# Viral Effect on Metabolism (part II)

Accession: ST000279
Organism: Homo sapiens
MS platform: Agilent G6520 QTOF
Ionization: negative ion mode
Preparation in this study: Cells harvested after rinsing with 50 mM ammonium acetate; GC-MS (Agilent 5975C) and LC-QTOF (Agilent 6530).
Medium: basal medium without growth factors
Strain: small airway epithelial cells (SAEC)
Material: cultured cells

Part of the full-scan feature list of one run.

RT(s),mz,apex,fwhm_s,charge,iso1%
643,539.313,1.7e3,56,-,-
644,228.932,3.7e3,43,-,-
644,410.987,3.4e3,38,-,-
644,368.977,2.9e3,33,-,-
644,354.123,2.8e3,28,-,-
644,130.044,2.3e3,32,-,-
644,337.045,1.8e3,6,-,-
645,755.447,2.3e3,22,-,-
645,190.011,2.3e3,18,-,-
645,345.074,2.3e3,25,-,-
645,196.994,2.0e3,17,-,-
645,340.990,1.8e3,19,-,-
645,343.119,1.8e3,11,-,-
645,358.942,1.7e3,11,-,-
646,204.970,4.9e3,62,-,-
646,563.324,4.1e3,24,1,54
646,232.019,3.6e3,24,-,-
646,580.349,3.3e3,23,-,-
646,310.931,1.9e3,42,-,-
646,434.290,1.8e3,11,-,-
647,286.973,4.2e3,54,-,-
647,754.436,2.0e3,21,-,-
648,606.360,2.3e3,26,-,-
648,143.022,1.9e3,76,-,-
648,418.089,1.8e3,14,-,-
649,180.954,2.0e3,10,-,-
649,138.990,1.8e3,21,-,-
649,432.098,1.7e3,9,-,-
649,178.985,1.7e3,29,-,-
649,358.947,1.6e3,10,-,-
650,313.183,2.0e3,11,-,-
650,269.044,1.8e3,48,-,-
650,537.312,1.7e3,8,-,-
650,307.031,1.7e3,42,-,-
651,344.997,4.4e3,9,-,-
651,352.942,3.3e3,66,-,-
651,334.896,2.1e3,48,-,-
651,430.976,1.8e3,35,-,-
652,537.323,1.9e3,12,-,-
653,270.941,4.4e3,57,-,-
653,334.141,1.9e3,18,-,-
653,329.065,1.9e3,49,-,-
653,287.101,1.8e3,87,-,-
654,156.954,3.1e3,40,-,-
654,171.103,2.8e3,166,-,-
654,194.986,2.1e3,35,-,-
654,444.974,1.9e3,37,-,-
654,531.276,1.7e3,13,-,-
655,122.969,3.7e3,58,-,-
655,99.007,2.8e3,70,-,-
655,194.056,1.6e3,22,-,-
656,258.986,2.7e3,56,-,-
656,134.974,2.5e3,69,-,-
656,473.281,2.3e3,16,-,-
656,503.284,1.7e3,9,-,-
657,384.951,1.7e3,20,-,-
658,357.169,3.3e3,61,-,-
658,255.024,2.7e3,66,-,-
658,304.171,2.2e3,21,-,-
658,243.077,2.1e3,54,-,-
658,463.288,2.0e3,13,-,-
658,497.281,1.9e3,12,-,-
658,297.040,1.7e3,10,-,-
659,394.977,2.5e3,59,-,-
659,287.222,2.4e3,29,-,-
659,435.275,1.9e3,15,-,-
659,351.090,1.6e3,14,-,-
660,330.984,3.3e3,34,-,-
661,263.011,3.6e3,37,-,-
661,365.108,2.1e3,29,-,-
661,426.962,2.0e3,29,-,-
662,350.868,2.4e3,60,-,-
662,368.981,2.0e3,23,-,-
662,365.246,1.8e3,30,-,-
662,494.966,1.6e3,17,-,-
663,146.047,3.6e3,30,-,-
663,231.983,2.0e3,32,-,-
663,380.985,2.0e3,29,-,-
663,402.999,1.7e3,60,-,-
664,360.988,2.6e3,52,-,-
664,345.084,2.4e3,24,-,-
664,251.069,1.8e3,16,-,-
664,352.864,1.8e3,25,-,-
664,248.051,1.8e3,12,-,-
664,471.271,1.6e3,13,-,-
664,416.842,1.6e3,47,-,-
665,475.300,2.2e3,30,-,-
666,276.943,2.7e3,53,-,-
666,323.204,2.2e3,34,-,-
666,311.176,1.9e3,6,-,-
666,460.295,1.9e3,12,-,-
667,357.217,2.9e3,37,-,-
667,244.907,2.8e3,64,-,-
667,217.091,1.9e3,22,-,-
668,180.955,2.3e3,49,-,-
668,368.916,1.8e3,30,-,-
669,387.038,1.9e3,16,-,-
670,275.106,2.6e3,12,-,-
670,460.303,1.9e3,11,-,-
670,189.009,1.6e3,13,-,-
